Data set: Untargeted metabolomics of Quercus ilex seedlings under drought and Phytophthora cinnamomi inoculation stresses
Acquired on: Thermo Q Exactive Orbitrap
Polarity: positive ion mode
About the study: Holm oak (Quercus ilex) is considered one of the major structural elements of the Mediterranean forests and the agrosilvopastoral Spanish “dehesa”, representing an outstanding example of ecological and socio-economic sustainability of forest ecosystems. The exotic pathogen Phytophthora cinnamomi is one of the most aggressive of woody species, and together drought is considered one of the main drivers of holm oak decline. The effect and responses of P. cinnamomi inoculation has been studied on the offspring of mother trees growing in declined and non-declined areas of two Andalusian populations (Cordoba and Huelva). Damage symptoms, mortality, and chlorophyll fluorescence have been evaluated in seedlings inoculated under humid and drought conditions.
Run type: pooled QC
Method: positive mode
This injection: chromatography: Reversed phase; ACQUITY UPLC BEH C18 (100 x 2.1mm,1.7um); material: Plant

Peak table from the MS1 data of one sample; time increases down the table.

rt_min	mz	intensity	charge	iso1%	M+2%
6.97	211.1688	7.1e6	1	13	-
6.97	516.2430	5.9e6	1	29	-
6.97	175.1478	3.2e6	-	-	-
6.97	246.2059	2.9e6	-	-	-
6.97	546.2537	2.6e6	-	-	-
6.97	335.1330	2.0e6	-	-	-
6.97	145.0856	1.8e6	-	-	-
6.97	243.0879	1.7e6	-	-	-
6.97	349.1486	1.4e6	-	-	-
6.97	683.2661	1.4e6	-	-	-
6.97	397.2191	1.2e6	-	-	-
6.97	537.1722	1.2e6	-	-	-
6.97	274.2371	1.1e6	-	-	-
6.97	505.3359	1.0e6	-	-	-
6.97	523.3466	9.2e5	-	-	-
6.97	191.0910	9.2e5	-	-	-
6.97	661.2840	8.8e5	-	-	-
6.98	311.1483	9.4e6	1	17	-
6.98	447.2216	7.4e6	1	24	-
6.98	833.2975	1.8e6	1	43	-
6.98	417.1536	1.2e6	-	-	-
6.98	211.1297	1.1e6	-	-	-
6.98	481.2039	1.1e6	-	-	-
7.00	1040.7438	4.8e6	1	55	-
7.00	513.1931	2.8e6	1	24	-
7.00	508.2380	1.7e6	1	41	-
7.00	189.1270	1.3e6	-	-	-
7.00	390.8008	1.2e6	-	-	-
7.00	527.2466	1.1e6	-	-	-
7.01	351.1407	6.5e6	1	17	-
7.01	567.2400	4.8e6	1	30	-
7.01	528.8581	2.2e6	2	73	-
7.01	346.1854	1.6e6	-	-	-
7.01	227.1249	9.0e5	-	-	-
7.01	532.4107	8.8e5	-	-	-
7.03	107.0853	5.9e6	-	-	-
7.03	255.0898	5.0e6	-	-	-
7.03	287.1161	3.5e6	-	-	-
7.03	439.2293	3.0e6	1	22	-
7.03	171.1376	2.7e6	-	-	-
7.03	233.1507	2.0e6	-	-	-
7.03	271.0624	1.7e6	-	-	-
7.03	270.0544	1.1e6	-	-	-
7.04	523.2140	5.8e6	1	28	-
7.04	499.2140	4.6e6	1	24	-
7.04	553.2245	3.5e6	1	27	-
7.04	641.2556	3.0e6	1	39	-
7.04	473.2354	1.8e6	-	-	-
7.04	477.2320	1.6e6	-	-	-
7.04	291.1197	1.5e6	-	-	-
7.04	581.2556	1.2e6	-	-	-
7.04	211.0963	1.1e6	-	-	-
7.04	518.2585	1.1e6	-	-	-
7.05	237.1456	6.9e6	-	-	-
7.05	231.1351	6.5e6	1	14	-
7.05	215.1638	5.4e6	-	-	-
7.05	631.2008	2.2e6	1	33	-
7.05	249.1455	1.9e6	-	-	-
7.05	483.2193	1.6e6	-	-	-
7.05	653.1825	1.2e6	-	-	-
7.05	533.1873	1.1e6	-	-	-
7.05	497.2365	9.9e5	-	-	-
7.05	549.2297	9.8e5	-	-	-
7.07	191.1426	7.0e6	1	14	-
7.07	363.3097	3.7e6	-	-	-
7.07	137.1322	3.4e6	-	-	-
7.07	317.1953	1.5e6	-	-	-
7.07	244.0957	1.2e6	-	-	-
7.07	226.1797	9.1e5	-	-	-
7.08	543.2400	7.4e6	1	27	-
7.08	195.1740	2.5e6	-	-	-
7.08	213.1844	1.8e6	-	-	-
7.08	595.1433	1.1e6	-	-	-
7.08	637.2819	1.1e6	-	-	-
7.08	235.0935	1.0e6	-	-	-
7.08	617.1255	9.6e5	-	-	-
7.09	125.9860	5.1e6	-	-	-
7.09	401.2866	5.0e6	1	23	-
7.09	393.1874	3.9e6	-	-	-
7.09	221.1531	3.4e6	-	-	-
7.09	423.2343	1.8e6	-	-	-
7.09	243.1350	1.4e6	-	-	-
7.11	209.1143	2.1e6	-	-	-
7.11	187.1324	1.4e6	-	-	-
7.11	413.2138	1.0e6	-	-	-
7.12	191.1037	2.4e6	-	-	-
7.12	493.2033	2.1e6	-	-	-
7.13	399.2709	3.3e6	1	23	-
7.15	482.1900	8.3e6	2	42	-
7.15	649.2816	7.2e6	1	36	-
7.15	942.4520	6.7e6	1	50	-
7.15	145.0492	6.2e6	-	-	-
7.15	516.1276	6.1e6	1	33	-
7.15	433.2060	5.5e6	1	24	-
7.15	127.0387	5.4e6	-	-	-
7.15	151.1114	5.3e6	1	14	-
7.15	259.0807	5.2e6	-	-	-
7.15	283.1534	4.9e6	1	17	-
7.15	597.2892	4.8e6	1	28	-
7.15	133.0490	4.2e6	-	-	-
7.15	415.1953	4.2e6	1	23	-
7.15	547.1686	3.7e6	1	23	-
7.15	85.0282	3.6e6	-	-	-
7.15	501.1722	3.1e6	1	22	-
7.15	163.0597	3.1e6	-	-	-
7.15	291.0382	2.9e6	-	-	-
7.15	97.0282	2.9e6	-	-	-
7.15	644.3263	2.7e6	-	-	-
7.15	397.1848	2.4e6	-	-	-
7.15	241.0701	2.3e6	-	-	-
7.15	508.2741	2.3e6	-	-	-
7.15	312.1283	2.2e6	-	-	-
7.15	313.1638	1.9e6	-	-	-
7.15	344.1544	1.7e6	-	-	-
7.15	539.2818	1.6e6	-	-	-
7.15	318.1218	1.6e6	2	40	-
7.15	265.0912	1.6e6	-	-	-
7.15	159.1165	1.4e6	-	-	-
7.15	277.0912	1.2e6	-	-	-
7.15	531.1912	1.1e6	-	-	-
7.15	109.0281	1.1e6	-	-	-
7.15	563.1407	1.1e6	-	-	-
7.15	379.1743	1.0e6	-	-	-
7.15	301.1639	9.7e5	-	-	-
7.15	327.1281	9.2e5	-	-	-
7.16	267.1564	1.7e6	-	-	-
7.16	345.2992	1.5e6	-	-	-
7.16	325.1275	1.4e6	-	-	-
7.16	524.2483	1.4e6	-	-	-
7.16	529.2037	1.3e6	-	-	-
7.18	385.2916	8.5e6	1	21	-
7.18	363.3097	4.3e6	1	24	-
7.18	325.2731	2.1e6	1	26	-
7.18	559.2141	1.3e6	-	-	-
7.18	554.2589	1.1e6	-	-	-
7.18	289.2520	1.0e6	-	-	-
7.19	464.2481	8.0e6	1	20	-
7.19	447.2215	7.0e6	1	23	-
7.19	243.0879	2.5e6	-	-	-
7.19	439.2293	2.3e6	-	-	-
7.19	441.2452	2.1e6	1	20	-
7.19	621.2867	1.5e6	-	-	-
7.20	193.1584	1.6e6	-	-	-
7.20	312.1516	1.2e6	-	-	-
7.20	411.1984	9.5e5	-	-	-
7.22	545.3283	5.0e6	1	28	-
7.22	531.2190	3.8e6	1	30	-
7.22	529.2609	2.5e6	1	28	-
7.22	526.2634	2.3e6	-	-	-
7.22	175.1477	2.0e6	-	-	-
7.22	327.1584	1.1e6	-	-	-
7.22	267.0984	1.1e6	-	-	-
7.22	559.2713	9.8e5	-	-	-
7.23	429.2090	2.1e6	-	-	-
7.23	513.2296	1.5e6	1	28	-
7.24	137.1322	6.4e6	-	-	-
7.24	547.3441	5.5e6	1	27	-
7.24	183.1375	4.3e6	1	11	-
7.24	223.1298	3.7e6	-	-	-
7.24	533.1891	3.5e6	1	25	-
7.24	463.2164	3.0e6	-	-	-
7.24	317.1952	2.6e6	-	-	-
7.24	115.0387	2.4e6	-	-	-
7.24	265.1041	2.2e6	-	-	-
7.24	475.2002	2.1e6	-	-	-
7.24	502.1482	1.9e6	-	-	-
7.24	244.0957	1.8e6	-	-	-
7.24	307.2625	1.8e6	-	-	-
7.24	331.1743	1.7e6	-	-	-
7.24	165.1270	1.4e6	-	-	-
7.24	113.0594	1.4e6	-	-	-
7.24	449.2375	1.3e6	-	-	-
7.24	81.0696	1.3e6	-	-	-
7.24	357.2605	1.3e6	-	-	-
7.24	201.1481	1.2e6	-	-	-
7.24	468.2103	1.1e6	-	-	-
7.24	503.1543	1.1e6	-	-	-
7.24	919.4490	1.1e6	-	-	-
7.24	439.1930	1.0e6	-	-	-
7.26	253.1428	5.6e6	1	15	-
7.26	151.1114	5.5e6	-	-	-
7.26	221.1531	4.6e6	-	-	-
7.26	271.1533	3.8e6	-	-	-
7.26	399.2707	3.0e6	1	25	-
7.26	343.2835	2.4e6	1	20	-
7.26	279.1563	2.2e6	-	-	-
7.26	235.1324	1.9e6	-	-	-
7.26	288.1800	1.7e6	-	-	-
7.26	243.1350	1.2e6	-	-	-
7.26	147.1165	1.1e6	-	-	-
7.26	255.0898	9.7e5	-	-	-
7.26	327.2885	9.1e5	-	-	-
7.27	271.0847	6.6e6	-	-	-
7.27	127.1114	5.0e6	-	-	-
7.27	107.0852	3.1e6	-	-	-
7.27	423.2342	3.0e6	-	-	-
7.27	351.1406	1.7e6	-	-	-
7.27	361.2940	1.6e6	1	22	-
7.27	231.0961	1.6e6	-	-	-
7.27	237.1480	1.6e6	-	-	-
7.27	235.0934	1.3e6	-	-	-
7.27	286.0492	1.2e6	-	-	-
7.27	177.1633	1.2e6	-	-	-
7.27	204.1590	1.1e6	-	-	-
7.27	395.2394	1.0e6	-	-	-
7.27	144.1379	9.8e5	-	-	-
7.27	641.3135	9.4e5	-	-	-
7.27	287.0570	9.4e5	-	-	-
7.27	267.1924	9.1e5	-	-	-
7.27	255.1070	8.8e5	-	-	-
7.28	224.1276	4.4e6	-	-	-
7.28	575.2452	2.5e6	1	32	-
7.28	105.0332	1.8e6	-	-	-
7.28	570.2895	1.6e6	-	-	-
7.28	575.2810	1.4e6	1	30	-
7.28	241.1403	1.3e6	-	-	-
7.28	553.2613	1.1e6	-	-	-
7.28	85.0645	1.1e6	-	-	-
7.28	605.2554	1.0e6	-	-	-
7.28	221.1141	8.8e5	-	-	-
7.30	543.2399	6.7e6	1	27	73
7.30	515.2240	5.6e6	1	28	-
7.30	510.2686	1.9e6	1	33	-
7.30	533.2349	1.5e6	1	30	-
7.30	540.2800	1.2e6	-	-	-
7.31	134.9961	7.4e6	-	-	-
7.31	362.1953	3.1e6	-	-	-
7.31	327.1583	2.6e6	-	-	-
7.31	239.2000	2.0e6	-	-	-
7.31	345.1689	2.0e6	-	-	-
7.31	679.3285	1.2e6	-	-	-
7.31	657.3465	1.2e6	-	-	-
7.31	137.0594	1.2e6	-	-	-
7.31	223.1687	1.0e6	-	-	-
7.31	252.1571	9.9e5	-	-	-
7.31	309.2030	9.7e5	-	-	-
7.31	230.1745	9.3e5	-	-	-
7.32	125.9859	5.5e6	-	-	-
7.34	644.9502	1.6e6	2	79	-
7.34	633.9593	1.1e6	-	-	-
7.34	622.9684	1.0e6	-	-	-
7.35	499.2139	7.9e6	1	24	-
7.35	537.2659	5.4e6	1	28	-
7.35	494.2586	2.4e6	1	30	-
7.35	555.2766	2.0e6	1	30	-
7.36	525.2296	1.5e6	1	27	-
7.36	517.2398	1.4e6	1	25	-
7.36	425.2136	1.0e6	-	-	-
7.38	193.1196	9.2e6	-	-	-
7.38	255.0899	2.3e6	-	-	-
7.38	483.2191	1.8e6	1	22	-
7.38	547.2506	1.3e6	-	-	-
7.38	237.1844	1.2e6	-	-	-
7.38	478.2637	1.1e6	1	34	-
7.38	477.2457	9.4e5	-	-	-
7.38	268.1877	9.2e5	-	-	-
7.39	637.1540	2.6e6	1	40	-
7.39	659.1357	2.2e6	1	41	-
7.39	343.2836	1.9e6	1	23	-
7.39	457.2035	1.4e6	-	-	-
7.39	249.1092	1.4e6	-	-	-
7.41	577.2243	4.4e6	1	31	-
7.41	223.1688	1.4e6	-	-	-
7.41	513.2297	1.4e6	-	-	-
7.41	637.1877	1.4e6	1	30	-
7.41	615.2060	1.3e6	-	-	-
7.41	317.1953	1.3e6	-	-	-
7.41	225.1091	1.3e6	-	-	-
7.41	175.1478	1.2e6	-	-	-
7.41	572.2691	9.3e5	-	-	-
7.41	245.1507	9.1e5	-	-	-
7.41	203.1274	8.8e5	-	-	-
7.42	251.1613	6.0e6	1	13	-
7.42	213.1456	3.3e6	-	-	-
7.42	279.1926	2.7e6	-	-	-
7.42	193.1584	2.6e6	-	-	-
7.42	231.1351	2.5e6	-	-	-
7.42	211.1688	2.1e6	-	-	-
7.42	246.2059	1.5e6	-	-	-
7.42	525.3623	1.5e6	1	27	-
7.42	257.2106	1.2e6	-	-	-
7.43	291.1198	1.5e6	-	-	-
7.43	225.1481	1.2e6	-	-	-
7.43	653.2192	8.7e5	-	-	-
7.45	439.1929	3.0e6	1	20	-
7.46	134.9962	8.2e6	-	-	-
7.46	177.1634	8.0e6	1	15	-
7.46	125.9860	6.3e6	-	-	-
7.46	195.1740	4.8e6	1	13	-
7.46	238.1772	4.4e6	-	-	-
7.46	216.1954	3.5e6	-	-	-
7.46	701.4923	2.9e6	2	76	-
7.46	423.2344	1.8e6	1	24	-
7.46	679.5104	1.8e6	2	74	-
7.46	690.5014	1.5e6	2	92	-
7.46	485.2350	1.4e6	1	27	-
7.47	487.2140	6.0e6	1	23	-
7.47	348.2010	2.5e6	-	-	-
7.47	482.2586	1.7e6	1	19	-
7.47	313.1638	1.7e6	-	-	-
7.47	331.1744	9.0e5	-	-	-
7.49	231.0987	3.6e6	1	12	-
7.49	507.2206	9.3e5	-	-	-
7.50	547.2139	8.6e6	1	28	-
7.50	542.2587	1.5e6	-	-	-
7.52	541.2245	3.9e6	1	26	-
7.52	439.2293	3.2e6	-	-	-
7.52	341.2657	2.2e6	1	20	-
7.52	301.2732	1.1e6	-	-	-
7.53	485.2006	1.1e6	-	-	-
7.53	507.1828	9.6e5	-	-	-
7.54	223.0961	8.6e6	1	14	-
7.54	149.0230	8.4e6	-	-	-
7.54	466.2638	5.0e6	1	20	-
7.54	545.3285	2.1e6	-	-	-
7.54	181.0491	2.1e6	-	-	-
7.54	163.0386	2.0e6	-	-	-
7.54	531.2766	1.5e6	1	28	-
7.54	381.2603	1.2e6	1	25	-
7.54	501.2299	1.1e6	1	27	-
7.54	609.2874	1.1e6	-	-	-
7.57	758.0344	2.5e6	2	89	-
7.57	307.2626	2.4e6	1	18	-
7.57	137.1322	1.9e6	-	-	-
7.57	736.0525	1.3e6	2	89	-
7.57	747.0435	1.2e6	2	102	-
7.57	325.2732	1.0e6	-	-	-
7.57	289.2520	9.6e5	-	-	-
7.57	519.1828	9.5e5	-	-	-
7.58	339.1773	6.5e6	1	17	-
7.58	547.2140	5.5e6	1	29	-
7.58	193.1584	3.1e6	-	-	-
7.58	235.1688	2.6e6	-	-	-
7.58	233.1507	2.6e6	-	-	-
7.58	253.1794	1.7e6	-	-	-
7.58	334.2218	1.7e6	-	-	-
7.58	267.1948	1.6e6	-	-	-
7.60	203.1791	7.4e6	1	15	-
7.60	423.2345	4.6e6	1	23	-
7.60	239.2000	1.7e6	-	-	-
7.60	585.1930	1.6e6	-	-	-
7.60	418.2791	1.0e6	-	-	-
7.61	181.1219	7.7e6	1	13	-
7.61	199.1326	6.4e6	-	-	-
7.61	527.2453	3.1e6	1	26	-
7.61	221.1895	3.0e6	1	15	-
7.61	188.2005	2.7e6	-	-	-
7.61	213.1481	1.8e6	-	-	-
7.61	147.1166	1.6e6	-	-	-
7.61	205.0027	9.3e5	-	-	-
7.62	439.2293	4.8e6	1	22	-
7.62	219.1739	2.7e6	1	14	-
7.62	201.1634	2.3e6	-	-	-
7.62	639.2976	2.1e6	1	28	-
7.64	263.1637	4.9e6	1	15	-
7.64	683.2662	1.7e6	-	-	-
7.64	575.2817	1.5e6	-	-	-
7.64	529.2616	1.3e6	-	-	-
7.64	678.3107	1.0e6	-	-	-
7.64	393.1875	9.3e5	-	-	-
7.65	491.2242	1.6e6	-	-	-
7.65	269.2082	8.8e5	-	-	-
7.67	537.2659	7.2e6	1	27	-
7.67	195.1740	2.3e6	-	-	-
7.67	177.1634	1.8e6	-	-	-
7.67	814.5763	1.8e6	2	95	-
7.67	515.2831	1.7e6	1	31	-
7.67	213.1844	1.4e6	-	-	-
7.67	532.3106	1.4e6	-	-	-
7.67	345.1537	1.2e6	-	-	-
7.68	249.1456	1.3e6	-	-	-
7.68	523.3465	9.2e5	-	-	-
7.68	227.1637	9.1e5	-	-	-
7.68	183.1376	8.9e5	-	-	-
7.69	180.1354	5.0e6	-	-	-
7.69	763.1618	1.1e6	1	48	-
7.69	741.1801	1.0e6	-	-	-
7.71	307.2625	1.3e6	-	-	-
7.71	485.2345	9.0e5	-	-	-
7.72	277.1769	2.8e6	1	15	-
7.73	125.9860	7.2e6	-	-	-
7.73	233.1507	3.2e6	-	-	-
7.73	175.1477	1.7e6	-	-	-
7.73	579.2190	9.2e5	-	-	-
7.75	499.2139	1.4e6	-	-	-
7.75	541.2243	1.1e6	-	-	-
7.75	566.4265	9.1e5	3	78	-
7.75	871.1180	8.8e5	2	104	-
7.76	423.2343	4.7e6	1	24	-
7.76	418.2789	1.3e6	-	-	-
7.76	701.1462	1.1e6	1	39	-
7.77	203.1791	5.0e6	1	16	-
7.77	279.1925	3.4e6	1	15	-
7.77	555.2765	2.7e6	1	27	-
7.77	455.2241	1.6e6	-	-	-
7.77	281.2081	9.9e5	-	-	-
7.77	673.3909	9.9e5	-	-	-
7.79	363.3097	5.4e6	1	22	-
7.79	327.2887	3.0e6	1	20	-
7.79	291.2676	2.5e6	1	23	-
